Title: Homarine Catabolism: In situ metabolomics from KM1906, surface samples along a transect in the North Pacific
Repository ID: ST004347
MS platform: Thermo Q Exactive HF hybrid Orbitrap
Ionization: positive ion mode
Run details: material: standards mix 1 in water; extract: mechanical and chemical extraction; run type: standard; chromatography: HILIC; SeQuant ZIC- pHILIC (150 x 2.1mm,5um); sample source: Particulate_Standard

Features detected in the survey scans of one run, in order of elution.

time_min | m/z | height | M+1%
2.32 | 60.082 | 2.0e4 | -
2.32 | 199.049 | 2.0e4 | -
2.34 | 226.211 | 2.5e4 | -
2.34 | 202.964 | 2.2e4 | -
2.35 | 115.039 | 7.7e4 | -
2.35 | 84.045 | 6.4e4 | -
2.35 | 71.050 | 4.0e4 | -
2.35 | 593.136 | 3.2e4 | -
2.35 | 158.081 | 2.8e4 | -
2.35 | 191.139 | 2.3e4 | -
2.37 | 102.055 | 4.3e4 | -
2.37 | 88.051 | 2.4e4 | -
2.38 | 193.095 | 2.4e4 | -
2.40 | 301.096 | 3.7e4 | -
2.40 | 117.066 | 2.6e4 | -
2.41 | 230.917 | 2.7e4 | -
2.43 | 384.979 | 2.4e4 | -
2.43 | 548.078 | 2.3e4 | -
2.46 | 149.014 | 8.3e4 | -
2.46 | 112.087 | 2.9e4 | -
2.46 | 183.010 | 2.2e4 | -
2.48 | 105.954 | 3.0e4 | -
2.48 | 262.144 | 2.3e4 | -
2.48 | 163.148 | 2.0e4 | -
2.49 | 103.956 | 6.2e4 | -
2.49 | 237.911 | 3.7e4 | -
2.49 | 105.070 | 2.1e4 | -
2.49 | 196.081 | 2.1e4 | -
2.51 | 79.022 | 5.0e4 | -
2.51 | 120.056 | 2.2e4 | -
2.51 | 142.004 | 2.1e4 | -
2.52 | 120.066 | 3.1e4 | -
2.52 | 121.966 | 3.1e4 | -
2.52 | 96.056 | 2.5e4 | -
2.52 | 227.303 | 2.2e4 | -
2.52 | 162.009 | 2.0e4 | -
2.52 | 130.967 | 1.9e4 | -
2.54 | 144.081 | 2.1e4 | -
2.54 | 199.054 | 1.9e4 | -
2.55 | 68.050 | 2.2e4 | -
2.55 | 137.027 | 2.2e4 | -
2.55 | 255.232 | 2.0e4 | -
2.57 | 304.248 | 2.4e4 | -
2.58 | 239.175 | 3.1e4 | -
2.58 | 246.243 | 2.0e4 | -
2.58 | 340.148 | 2.0e4 | -
2.60 | 288.067 | 5.5e4 | -
2.60 | 151.012 | 4.3e4 | -
2.60 | 100.040 | 2.5e4 | -
2.60 | 158.097 | 1.9e4 | -
2.61 | 400.992 | 2.7e4 | -
2.61 | 200.237 | 1.9e4 | -
2.63 | 104.037 | 3.0e4 | -
2.65 | 185.154 | 2.7e4 | -
2.66 | 266.083 | 3.3e4 | -
2.66 | 249.106 | 3.1e4 | -
2.66 | 338.056 | 1.9e4 | -
2.69 | 287.062 | 8.4e4 | -
2.69 | 264.160 | 2.1e4 | -
2.69 | 135.117 | 1.9e4 | -
2.71 | 476.168 | 4.2e4 | -
2.71 | 451.025 | 2.9e4 | -
2.71 | 216.067 | 1.9e4 | -
2.74 | 81.034 | 4.3e4 | -
2.75 | 99.045 | 3.7e4 | -
2.75 | 485.189 | 2.8e4 | -
2.77 | 288.253 | 2.2e4 | -
2.77 | 139.075 | 1.9e4 | -
2.77 | 239.128 | 1.9e4 | -
2.79 | 117.055 | 4.6e4 | -
2.80 | 128.054 | 4.2e4 | -
2.80 | 131.163 | 2.4e4 | -
2.80 | 191.075 | 2.1e4 | -
2.82 | 568.458 | 2.6e4 | -
2.82 | 340.148 | 2.2e4 | -
2.82 | 278.203 | 2.0e4 | -
2.82 | 143.107 | 2.0e4 | -
2.82 | 139.112 | 2.0e4 | -
2.83 | 200.238 | 2.0e4 | -
2.86 | 428.276 | 2.0e4 | -
2.88 | 191.164 | 2.1e4 | -
2.89 | 355.369 | 2.1e4 | -
2.89 | 275.278 | 2.1e4 | -
2.96 | 288.156 | 2.3e4 | -
2.96 | 211.097 | 2.1e4 | -
2.96 | 318.301 | 2.0e4 | -
2.98 | 394.353 | 2.1e4 | -
2.99 | 227.299 | 2.3e4 | -
3.01 | 250.094 | 2.4e4 | -
3.02 | 350.327 | 2.3e4 | -
3.04 | 110.072 | 5.9e4 | -
3.04 | 521.359 | 3.3e4 | -
3.04 | 96.056 | 2.3e4 | -
3.05 | 120.056 | 2.0e4 | -
3.10 | 198.149 | 2.7e4 | -
3.13 | 681.484 | 1.9e4 | -
3.15 | 319.169 | 2.4e4 | -
3.15 | 154.123 | 2.1e4 | -
3.16 | 256.166 | 2.3e4 | -
3.16 | 121.040 | 2.2e4 | -
3.16 | 416.374 | 2.0e4 | -
3.16 | 135.117 | 1.9e4 | -
3.18 | 358.234 | 2.3e4 | -
3.24 | 400.992 | 2.1e4 | -
3.24 | 299.258 | 1.9e4 | -
3.26 | 243.055 | 2.6e4 | -
3.26 | 278.903 | 2.4e4 | -
3.26 | 127.112 | 1.9e4 | -
3.26 | 142.004 | 1.9e4 | -
3.27 | 141.114 | 9.6e4 | -
3.27 | 520.356 | 8.2e4 | -
3.34 | 674.463 | 2.2e4 | -
3.35 | 153.077 | 2.1e4 | -
3.35 | 159.157 | 1.9e4 | -
3.40 | 107.061 | 4.9e4 | -
3.40 | 382.877 | 2.2e4 | -
3.40 | 213.160 | 2.0e4 | -
3.41 | 96.056 | 4.4e4 | -
3.41 | 120.056 | 4.4e4 | -
3.41 | 172.061 | 3.8e4 | -
3.41 | 159.022 | 2.1e4 | -
3.41 | 113.046 | 2.0e4 | -
3.41 | 278.212 | 2.0e4 | -
3.41 | 423.358 | 2.0e4 | -
3.41 | 359.966 | 1.9e4 | -
3.41 | 200.201 | 1.9e4 | -
3.43 | 108.045 | 2.4e4 | -
3.43 | 344.299 | 2.0e4 | -
3.45 | 85.052 | 4.1e4 | -
3.45 | 154.123 | 2.2e4 | -
3.45 | 344.316 | 2.1e4 | -
3.45 | 282.279 | 2.0e4 | -
3.45 | 358.234 | 1.9e4 | -
3.46 | 292.014 | 5.4e4 | -
3.46 | 239.149 | 2.2e4 | -
3.46 | 144.081 | 2.1e4 | -
3.46 | 229.073 | 2.0e4 | -
3.48 | 124.040 | 3.3e4 | -
3.49 | 227.212 | 4.1e4 | -
3.49 | 84.056 | 2.8e4 | -
3.49 | 199.054 | 1.9e4 | -
3.51 | 160.023 | 2.1e4 | -
3.51 | 469.939 | 2.1e4 | -
3.51 | 81.071 | 2.0e4 | -
3.51 | 460.270 | 2.0e4 | -
3.52 | 188.128 | 2.4e4 | -
3.54 | 138.066 | 2.3e4 | -
3.55 | 150.113 | 4.1e4 | -
3.55 | 65.027 | 2.3e4 | -
3.55 | 304.248 | 2.2e4 | -
3.55 | 185.165 | 1.9e4 | -
3.57 | 153.091 | 2.4e4 | -
3.57 | 399.395 | 2.3e4 | -
3.57 | 447.348 | 2.3e4 | -
3.57 | 184.108 | 1.9e4 | -
3.57 | 124.112 | 1.9e4 | -
3.58 | 248.161 | 4.9e4 | -
3.58 | 216.095 | 3.8e4 | -
3.58 | 230.917 | 2.8e4 | -
3.58 | 116.053 | 2.2e4 | -
3.58 | 186.149 | 2.0e4 | -
3.60 | 60.058 | 3.2e4 | -
3.62 | 415.212 | 1.9e4 | -
3.62 | 139.112 | 1.9e4 | -
3.63 | 203.103 | 5.8e4 | -
3.63 | 278.903 | 2.5e4 | -
3.63 | 225.085 | 2.5e4 | -
3.68 | 107.086 | 3.1e4 | -
3.68 | 186.185 | 2.5e4 | -
3.68 | 180.102 | 2.2e4 | -
3.68 | 299.258 | 1.9e4 | -
3.69 | 193.159 | 2.4e4 | -
3.69 | 322.910 | 1.9e4 | -
3.71 | 139.076 | 2.1e4 | -
3.71 | 137.107 | 1.9e4 | -
3.72 | 300.290 | 2.1e4 | -
3.74 | 81.071 | 2.1e4 | -
3.75 | 261.243 | 2.8e4 | -
3.75 | 424.363 | 2.1e4 | -
3.75 | 381.384 | 1.9e4 | -
3.77 | 258.279 | 2.8e4 | -
3.77 | 206.140 | 2.3e4 | -
3.77 | 183.010 | 2.3e4 | -
3.79 | 315.301 | 6.2e4 | -
3.79 | 382.877 | 2.1e4 | -
3.79 | 332.280 | 2.0e4 | -
3.80 | 492.405 | 2.0e4 | -
3.82 | 131.163 | 2.7e4 | -
3.82 | 193.134 | 2.4e4 | -
3.82 | 211.097 | 2.3e4 | -
3.82 | 416.374 | 2.1e4 | -
3.83 | 202.964 | 2.5e4 | -
3.83 | 169.122 | 2.5e4 | -
3.83 | 256.166 | 2.3e4 | -
3.83 | 302.306 | 2.3e4 | -
3.83 | 115.076 | 2.3e4 | -
3.83 | 143.107 | 2.2e4 | -
3.83 | 98.061 | 1.9e4 | -
3.83 | 196.080 | 1.9e4 | -
3.85 | 138.092 | 2.5e4 | -
3.85 | 327.078 | 2.2e4 | -
3.85 | 200.201 | 2.0e4 | -
3.86 | 355.369 | 2.5e4 | -
3.86 | 337.330 | 2.2e4 | -
3.86 | 136.112 | 2.0e4 | -
3.88 | 164.971 | 5.6e4 | -
3.88 | 218.212 | 3.3e4 | -
3.88 | 246.243 | 3.0e4 | -
3.88 | 185.165 | 2.2e4 | -
3.89 | 227.201 | 4.0e4 | -
3.89 | 342.107 | 2.6e4 | -
3.89 | 216.979 | 2.6e4 | -
3.89 | 88.051 | 2.4e4 | -
3.89 | 428.276 | 2.2e4 | -
3.89 | 170.997 | 2.1e4 | -
3.89 | 127.112 | 2.1e4 | -
3.91 | 474.894 | 3.3e4 | -
3.91 | 191.049 | 3.2e4 | -
3.91 | 284.295 | 3.0e4 | -
3.91 | 139.112 | 2.7e4 | -
3.91 | 366.373 | 2.6e4 | -
3.91 | 453.369 | 2.6e4 | -
3.91 | 257.267 | 2.5e4 | -
3.91 | 206.140 | 2.4e4 | -
3.91 | 268.155 | 2.2e4 | -
3.91 | 232.341 | 2.0e4 | -
3.91 | 282.280 | 1.9e4 | -
3.91 | 126.092 | 1.9e4 | -
3.92 | 136.076 | 2.1e4 | -
3.92 | 182.118 | 2.1e4 | -
3.94 | 354.051 | 7.6e4 | -
3.94 | 185.173 | 4.5e4 | -
3.94 | 536.166 | 2.9e4 | -
3.94 | 437.346 | 2.6e4 | -
3.94 | 334.311 | 2.6e4 | -
3.94 | 318.301 | 2.4e4 | -
3.94 | 288.254 | 2.2e4 | -
3.94 | 68.050 | 1.9e4 | -
3.95 | 242.175 | 2.8e4 | -
3.95 | 330.264 | 2.4e4 | -
3.95 | 262.238 | 2.3e4 | -
3.97 | 288.290 | 4.6e4 | -
3.97 | 592.460 | 2.1e4 | -
3.97 | 286.238 | 2.0e4 | -
3.98 | 227.301 | 3.6e4 | -
3.98 | 105.034 | 3.1e4 | -
3.98 | 202.217 | 2.8e4 | -
3.98 | 210.029 | 2.8e4 | -
3.98 | 215.165 | 2.0e4 | -
4.00 | 344.299 | 2.1e4 | -
4.01 | 181.122 | 2.6e4 | -
4.01 | 71.050 | 2.3e4 | -
4.03 | 239.149 | 2.8e4 | -
4.03 | 99.092 | 2.6e4 | -
4.03 | 256.166 | 2.6e4 | -
4.04 | 141.114 | 1.0e5 | -
4.04 | 176.030 | 1.0e5 | -
4.04 | 96.045 | 1.0e5 | -
4.04 | 69.045 | 9.9e4 | -
4.04 | 97.040 | 8.0e4 | -
4.04 | 99.056 | 7.5e4 | -
4.04 | 120.056 | 6.7e4 | -
4.04 | 107.061 | 5.8e4 | -
4.04 | 86.097 | 4.1e4 | -
4.04 | 188.128 | 3.7e4 | -
4.04 | 108.045 | 3.3e4 | -
4.04 | 399.109 | 3.2e4 | -
4.04 | 150.078 | 3.1e4 | -
4.04 | 203.184 | 2.8e4 | -
4.04 | 105.070 | 2.7e4 | -
4.04 | 399.359 | 2.6e4 | -
4.06 | 96.056 | 7.7e4 | -
4.06 | 226.053 | 5.0e4 | -
4.06 | 70.041 | 4.6e4 | -
4.06 | 115.087 | 4.3e4 | -
4.06 | 159.023 | 3.2e4 | -
4.06 | 272.259 | 3.0e4 | -
4.06 | 193.133 | 2.9e4 | -
4.06 | 400.992 | 2.8e4 | -
4.06 | 399.395 | 2.6e4 | -
4.06 | 98.061 | 2.4e4 | -
4.06 | 141.091 | 2.3e4 | -
4.06 | 193.159 | 2.2e4 | -
4.06 | 167.987 | 2.0e4 | -
4.07 | 106.053 | 4.2e4 | -
4.07 | 227.296 | 4.2e4 | -
4.07 | 160.023 | 3.3e4 | -
4.09 | 316.285 | 4.6e4 | -
4.09 | 117.066 | 3.9e4 | -
4.09 | 117.111 | 3.1e4 | -
4.09 | 110.060 | 3.1e4 | -
4.10 | 91.051 | 5.0e4 | -
4.10 | 144.077 | 3.6e4 | -
4.10 | 425.267 | 3.5e4 | -
4.10 | 97.051 | 2.9e4 | -
4.10 | 148.112 | 2.7e4 | -
4.12 | 289.249 | 1.0e5 | -
4.12 | 111.056 | 5.1e4 | -
4.12 | 236.074 | 4.5e4 | -
4.12 | 123.056 | 4.1e4 | -
4.13 | 234.097 | 8.2e4 | -
4.13 | 214.984 | 7.7e4 | -
4.13 | 105.045 | 5.3e4 | -
4.13 | 183.010 | 2.6e4 | -
4.15 | 680.481 | 4.6e4 | -
4.15 | 216.095 | 4.0e4 | -
4.15 | 153.091 | 3.7e4 | -
4.15 | 188.948 | 3.5e4 | -
4.15 | 123.889 | 2.7e4 | -
4.16 | 382.130 | 5.1e4 | -
4.16 | 110.072 | 4.5e4 | -
4.16 | 234.185 | 4.4e4 | -
4.18 | 141.114 | 9.9e4 | -
4.18 | 271.274 | 7.7e4 | -
4.18 | 708.512 | 7.2e4 | -
4.18 | 340.148 | 6.3e4 | -
4.18 | 181.015 | 6.1e4 | -
4.18 | 398.994 | 5.3e4 | -
4.18 | 319.169 | 4.2e4 | -
4.18 | 286.213 | 4.1e4 | -
4.18 | 437.346 | 3.8e4 | -
4.18 | 332.186 | 3.6e4 | -
4.18 | 123.958 | 3.0e4 | -
4.18 | 359.205 | 2.9e4 | -
4.20 | 392.288 | 6.1e4 | -
4.20 | 369.135 | 5.8e4 | -
4.20 | 285.200 | 5.7e4 | -
4.20 | 329.280 | 4.9e4 | -
4.20 | 294.207 | 4.6e4 | -
4.20 | 244.264 | 4.5e4 | -
4.20 | 198.128 | 4.0e4 | -
4.20 | 178.123 | 3.4e4 | -
4.21 | 128.107 | 4.1e4 | -
4.21 | 164.136 | 4.0e4 | -
4.21 | 114.055 | 3.4e4 | -
4.21 | 185.165 | 3.0e4 | -
4.21 | 160.023 | 2.9e4 | -
4.22 | 312.041 | 6.1e4 | -
4.22 | 198.185 | 5.3e4 | -
4.22 | 663.454 | 3.8e4 | -
4.24 | 107.071 | 7.3e4 | -
4.24 | 112.087 | 5.2e4 | -
4.24 | 158.986 | 5.0e4 | -
4.24 | 709.515 | 3.9e4 | -
4.24 | 77.039 | 3.7e4 | -
4.24 | 107.050 | 3.0e4 | -
4.24 | 81.071 | 2.3e4 | -
4.25 | 165.991 | 5.9e4 | -
4.25 | 251.992 | 5.3e4 | -
4.25 | 158.165 | 3.7e4 | -
4.27 | 104.037 | 4.1e4 | -
4.27 | 91.042 | 4.0e4 | -
4.29 | 180.160 | 8.0e4 | -
4.29 | 227.299 | 6.0e4 | -
4.29 | 208.170 | 4.3e4 | -
4.30 | 360.181 | 7.6e4 | -
4.30 | 199.170 | 6.7e4 | -
4.30 | 217.089 | 6.0e4 | -
4.30 | 82.053 | 2.8e4 | -
4.32 | 215.088 | 5.3e4 | -
4.33 | 313.176 | 4.5e4 | -
4.33 | 475.298 | 4.5e4 | -
4.35 | 144.066 | 4.4e4 | -
4.35 | 115.964 | 4.2e4 | -
4.35 | 229.199 | 4.0e4 | -
4.35 | 124.113 | 3.8e4 | -
4.35 | 170.027 | 3.7e4 | -
4.36 | 156.991 | 1.0e5 | -
4.36 | 273.254 | 6.0e4 | -
4.36 | 391.961 | 4.3e4 | -
4.36 | 170.118 | 3.4e4 | -
4.36 | 437.374 | 3.2e4 | -
4.38 | 232.341 | 9.4e4 | -
4.38 | 151.097 | 4.6e4 | -
4.38 | 84.081 | 4.1e4 | -
4.39 | 231.971 | 6.0e4 | -
4.39 | 60.058 | 4.5e4 | -
4.39 | 86.032 | 4.1e4 | -
4.41 | 200.968 | 5.5e4 | -
4.41 | 438.379 | 4.1e4 | -
4.42 | 315.301 | 5.0e4 | -
4.42 | 195.123 | 4.0e4 | -
4.44 | 227.176 | 3.8e4 | -
4.47 | 420.332 | 4.3e4 | -
4.49 | 162.076 | 9.8e4 | -
4.49 | 203.139 | 7.1e4 | -
4.49 | 67.042 | 5.4e4 | -
4.50 | 186.953 | 6.9e4 | -
4.50 | 398.994 | 4.9e4 | -
4.52 | 95.019 | 6.7e4 | -
4.52 | 223.977 | 6.6e4 | -
4.52 | 89.072 | 6.0e4 | -
4.52 | 144.081 | 5.8e4 | -
4.55 | 244.264 | 4.7e4 | -
4.56 | 84.064 | 8.1e4 | -
4.56 | 261.121 | 6.8e4 | -
4.58 | 230.140 | 9.7e4 | -
4.58 | 220.133 | 9.7e4 | -
4.58 | 189.114 | 8.6e4 | -
4.58 | 194.997 | 8.6e4 | -
